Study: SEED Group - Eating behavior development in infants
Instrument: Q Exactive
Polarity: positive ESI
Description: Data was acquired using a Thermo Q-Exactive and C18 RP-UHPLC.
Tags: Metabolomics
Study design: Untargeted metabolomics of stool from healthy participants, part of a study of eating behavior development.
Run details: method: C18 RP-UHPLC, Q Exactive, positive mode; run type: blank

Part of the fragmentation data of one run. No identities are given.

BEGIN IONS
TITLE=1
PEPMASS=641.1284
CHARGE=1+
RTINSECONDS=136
353.059 999
371.070 960
363.044 658
335.048 390
595.121 221
613.131 203
381.053 162
208.039 136
317.038 83
226.049 45
364.045 43
END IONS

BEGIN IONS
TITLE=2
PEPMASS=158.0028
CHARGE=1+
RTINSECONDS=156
125.002 999
106.992 449
97.008 418
78.997 93
END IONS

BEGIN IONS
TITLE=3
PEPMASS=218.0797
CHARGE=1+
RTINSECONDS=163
200.128 999
218.081 281
84.960 250
191.942 152
194.944 144
200.947 101
199.997 77
180.932 69
182.935 67
149.012 59
172.952 56
190.086 50
162.921 44
81.034 43
208.927 40
END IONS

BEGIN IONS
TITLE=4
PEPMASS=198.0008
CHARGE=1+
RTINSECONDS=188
174.985 999
198.001 368
125.003 154
156.974 82
158.003 71
106.992 60
84.960 42
179.990 41
END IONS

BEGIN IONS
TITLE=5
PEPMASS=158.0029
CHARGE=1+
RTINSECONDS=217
125.003 999
106.992 447
97.008 425
78.997 86
END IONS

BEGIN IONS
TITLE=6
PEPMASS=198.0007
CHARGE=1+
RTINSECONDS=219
174.985 999
198.001 357
125.003 222
158.003 108
106.992 105
156.974 73
176.013 58
84.960 53
179.990 40
END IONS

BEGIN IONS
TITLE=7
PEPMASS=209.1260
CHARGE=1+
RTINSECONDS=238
84.960 999
184.969 360
143.997 321
102.970 226
186.965 207
209.126 174
185.969 168
125.986 149
174.985 124
120.981 86
112.076 65
145.000 53
176.980 47
175.984 43
164.107 43
203.938 42
85.963 41
END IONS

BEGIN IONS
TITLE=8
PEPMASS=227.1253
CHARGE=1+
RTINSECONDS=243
90.977 999
227.124 636
84.960 279
162.007 263
191.941 238
200.946 146
210.113 136
194.945 131
185.970 126
184.969 126
163.002 119
86.096 109
143.997 97
192.940 77
102.970 74
163.940 71
158.964 64
END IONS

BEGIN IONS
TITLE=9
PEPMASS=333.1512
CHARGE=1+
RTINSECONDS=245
333.152 999
135.003 370
227.201 299
149.060 103
84.959 41
236.965 30
264.960 30
320.882 29
329.883 28
185.935 25
105.033 24
103.900 23
151.005 23
END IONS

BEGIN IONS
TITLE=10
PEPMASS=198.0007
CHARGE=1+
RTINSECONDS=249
174.985 999
198.001 373
125.002 360
158.003 173
106.992 146
176.013 94
84.960 79
156.974 75
175.955 55
97.008 54
END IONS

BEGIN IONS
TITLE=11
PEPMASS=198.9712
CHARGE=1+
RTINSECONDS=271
125.002 999
158.003 469
174.985 432
106.992 429
158.154 298
176.013 230
97.008 162
84.960 148
176.981 92
175.955 89
184.961 48
74.097 47
175.984 44
END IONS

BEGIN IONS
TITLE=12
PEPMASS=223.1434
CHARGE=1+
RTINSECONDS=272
176.981 999
199.996 940
194.991 169
113.964 162
141.959 106
159.969 103
155.975 102
200.972 83
195.149 71
181.985 66
200.996 64
223.144 60
177.956 59
158.970 53
181.133 50
131.974 49
END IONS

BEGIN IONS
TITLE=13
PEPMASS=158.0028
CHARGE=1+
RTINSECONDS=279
125.002 999
97.008 443
106.992 427
78.997 82
102.091 66
END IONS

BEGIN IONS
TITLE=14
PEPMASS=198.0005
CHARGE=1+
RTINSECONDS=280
174.984 999
125.002 539
198.001 405
158.003 246
106.992 237
176.013 145
193.002 130
84.960 117
97.008 84
175.955 71
170.118 69
156.974 59
56.965 51
184.961 46
179.990 44
END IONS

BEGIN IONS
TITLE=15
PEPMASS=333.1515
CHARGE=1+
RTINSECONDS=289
333.152 999
135.003 368
227.200 234
149.059 166
236.966 40
264.958 28
90.976 26
127.906 23
END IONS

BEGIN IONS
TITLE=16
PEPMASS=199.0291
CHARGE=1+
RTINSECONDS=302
125.002 999
158.003 433
106.992 432
174.985 254
176.013 237
97.008 164
84.960 154
176.981 128
175.955 95
74.097 64
128.950 56
184.960 48
END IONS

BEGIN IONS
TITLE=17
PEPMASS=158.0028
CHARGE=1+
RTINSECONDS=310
125.002 999
97.008 424
106.992 409
78.997 73
112.112 48
84.960 41
END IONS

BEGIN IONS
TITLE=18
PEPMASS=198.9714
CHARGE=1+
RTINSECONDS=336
125.003 999
158.003 505
106.992 437
176.013 263
174.985 176
84.960 163
97.008 150
74.097 134
176.981 98
128.951 64
175.956 61
184.961 42
170.118 41
END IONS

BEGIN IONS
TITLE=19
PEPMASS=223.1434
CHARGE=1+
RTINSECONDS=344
176.981 999
199.997 983
113.964 255
155.975 199
159.969 197
194.991 188
141.959 149
177.956 141
200.972 125
131.974 85
195.149 82
223.142 75
181.133 74
156.983 67
200.997 58
181.986 49
90.977 47
182.902 46
END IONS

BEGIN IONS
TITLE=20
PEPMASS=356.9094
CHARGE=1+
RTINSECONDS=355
90.977 999
220.935 723
288.922 235
320.860 59
END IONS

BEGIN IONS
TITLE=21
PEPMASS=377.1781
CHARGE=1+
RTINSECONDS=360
377.179 999
227.201 708
290.896 518
308.907 469
269.845 41
194.144 39
126.120 36
114.966 36
63.898 33
55.019 32
END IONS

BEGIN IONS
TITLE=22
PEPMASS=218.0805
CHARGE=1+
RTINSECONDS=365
200.128 999
218.081 322
84.960 103
172.952 95
200.070 43
201.131 41
END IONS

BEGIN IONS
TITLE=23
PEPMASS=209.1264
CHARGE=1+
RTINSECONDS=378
84.960 999
143.997 351
102.970 214
125.986 146
209.126 101
120.981 84
145.001 45
END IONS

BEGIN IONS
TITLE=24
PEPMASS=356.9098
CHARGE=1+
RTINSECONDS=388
90.977 999
220.935 644
288.921 225
320.860 70
END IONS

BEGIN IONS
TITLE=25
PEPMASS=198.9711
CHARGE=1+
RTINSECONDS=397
125.002 999
158.003 475
106.992 393
74.097 371
176.013 226
84.960 185
97.008 143
170.117 110
100.075 103
128.951 81
146.962 49
158.154 48
174.984 46
90.977 43
181.098 42
END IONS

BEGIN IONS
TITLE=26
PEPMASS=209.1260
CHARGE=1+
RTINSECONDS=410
84.960 999
143.997 332
102.970 192
125.986 131
209.126 127
120.981 75
END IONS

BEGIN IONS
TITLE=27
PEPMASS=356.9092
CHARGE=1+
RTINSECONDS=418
90.977 999
220.935 686
288.921 218
320.859 75
END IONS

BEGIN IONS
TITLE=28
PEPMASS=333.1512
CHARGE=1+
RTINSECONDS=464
333.152 999
227.201 252
135.003 160
129.988 115
149.060 102
291.866 53
286.860 48
330.346 40
91.054 35
162.150 33
128.954 31
147.815 29
END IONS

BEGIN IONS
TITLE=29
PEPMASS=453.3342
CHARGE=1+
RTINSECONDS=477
187.037 999
453.334 149
171.137 124
282.896 92
424.084 88
412.064 82
226.894 69
301.214 69
94.073 63
115.094 62
64.081 52
55.025 51
END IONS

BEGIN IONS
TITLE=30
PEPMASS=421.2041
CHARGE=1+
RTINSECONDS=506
421.202 999
227.200 279
90.977 159
284.812 143
80.948 61
146.981 60
323.272 40
376.953 38
213.872 32
64.917 30
END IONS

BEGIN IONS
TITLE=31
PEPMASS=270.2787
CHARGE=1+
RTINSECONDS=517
135.003 999
270.279 328
184.889 134
END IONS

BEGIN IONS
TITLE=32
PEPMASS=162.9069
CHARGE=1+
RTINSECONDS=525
162.907 999
105.034 974
121.065 745
80.044 602
87.089 502
END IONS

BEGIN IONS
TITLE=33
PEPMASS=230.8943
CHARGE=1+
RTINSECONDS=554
184.889 999
185.889 105
90.977 75
148.087 73
212.129 50
END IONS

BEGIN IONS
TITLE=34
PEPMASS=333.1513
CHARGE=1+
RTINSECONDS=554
333.152 999
129.988 945
90.977 242
62.982 196
197.975 65
265.962 46
137.087 39
END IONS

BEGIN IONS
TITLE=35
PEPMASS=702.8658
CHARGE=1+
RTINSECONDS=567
226.951 999
158.964 485
90.977 470
362.927 115
59.049 42
END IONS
